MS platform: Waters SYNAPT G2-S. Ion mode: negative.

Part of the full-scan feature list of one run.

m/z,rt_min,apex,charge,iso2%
411.126,9.28,8.8e2,-,-
100.926,9.28,3.8e2,-,-
614.813,9.36,2.2e2,-,-
826.730,9.36,2.0e2,-,-
326.902,9.42,9.0e2,-,-
146.939,9.42,5.4e2,-,-
656.881,9.42,5.1e2,-,-
272.883,9.42,4.7e2,-,-
462.876,9.42,4.1e2,-,-
632.795,9.42,3.4e2,-,-
449.140,9.42,2.4e2,-,-
407.185,9.50,1.4e3,1,-
114.934,9.50,1.0e3,-,-
394.889,9.50,9.2e2,-,-
410.860,9.50,8.8e2,-,-
190.928,9.50,8.5e2,-,-
494.819,9.50,8.4e2,-,-
698.782,9.50,5.9e2,-,-
258.914,9.50,5.5e2,-,-
662.829,9.50,4.4e2,-,-
195.905,9.50,4.0e2,-,-
814.691,9.50,3.4e2,-,-
614.821,9.50,3.4e2,-,-
374.820,9.50,3.2e2,-,-
491.357,9.50,3.0e2,-,-
840.761,9.50,2.9e2,-,-
479.115,9.50,2.3e2,-,-
684.807,9.50,2.0e2,-,-
216.854,9.55,1.3e3,-,-
256.846,9.55,8.0e2,-,-
562.806,9.55,6.1e2,-,-
332.844,9.55,5.8e2,-,-
630.789,9.55,4.6e2,-,-
840.691,9.55,4.0e2,-,-
772.714,9.55,3.7e2,-,-
682.808,9.55,3.7e2,-,-
154.947,9.55,3.6e2,-,-
294.830,9.55,3.3e2,-,-
764.757,9.55,3.2e2,-,-
338.760,9.55,3.0e2,-,-
778.715,9.55,2.9e2,-,-
343.873,9.55,2.8e2,-,-
475.172,9.55,2.6e2,-,-
812.697,9.55,2.4e2,-,-
800.800,9.55,2.3e2,-,-
316.872,9.55,2.3e2,-,-
594.748,9.55,2.2e2,-,-
598.852,9.55,2.1e2,-,-
439.272,9.55,1.6e2,-,-
102.957,9.61,1.4e3,-,-
271.228,9.61,1.1e3,-,-
187.007,9.61,8.4e2,-,-
118.927,9.61,7.7e2,-,-
290.858,9.61,5.8e2,-,-
432.194,9.61,5.7e2,-,-
478.847,9.61,5.7e2,-,-
782.737,9.61,5.1e2,-,-
104.954,9.61,5.1e2,-,-
199.851,9.61,4.9e2,-,-
348.886,9.61,4.6e2,-,-
102.932,9.61,4.1e2,-,-
510.880,9.61,3.9e2,-,-
179.056,9.61,3.8e2,-,-
183.014,9.61,3.6e2,-,-
159.892,9.61,2.8e2,-,-
231.930,9.61,2.8e2,-,-
217.853,9.61,2.8e2,-,-
316.780,9.61,2.6e2,-,-
254.925,9.61,2.6e2,-,-
530.861,9.61,2.5e2,-,-
400.833,9.61,2.4e2,-,-
207.897,9.61,2.3e2,-,-
756.737,9.61,2.1e2,-,-
171.947,9.61,2.0e2,-,-
421.224,9.61,1.8e2,-,-
206.898,9.69,1.2e3,-,-
377.271,9.69,7.5e2,1,-
478.844,9.69,6.6e2,-,-
510.790,9.69,6.4e2,-,-
746.779,9.69,5.1e2,-,-
798.716,9.69,4.9e2,-,-
546.833,9.69,4.8e2,-,-
656.888,9.69,4.0e2,-,-
578.865,9.69,3.5e2,-,-
176.895,9.69,3.4e2,-,-
542.826,9.69,3.3e2,-,-
392.877,9.69,3.0e2,-,-
160.935,9.69,2.8e2,-,-
307.157,9.69,2.6e2,-,-
808.748,9.69,2.5e2,-,-
732.730,9.69,1.9e2,-,-
710.669,9.69,1.9e2,-,-
180.900,9.69,1.7e2,-,-
307.194,9.75,1.5e3,1,-
342.872,9.75,1.5e3,-,-
426.832,9.75,7.9e2,-,-
714.754,9.75,6.0e2,-,-
374.810,9.75,5.7e2,-,-
381.155,9.75,5.4e2,-,-
578.780,9.75,4.9e2,-,-
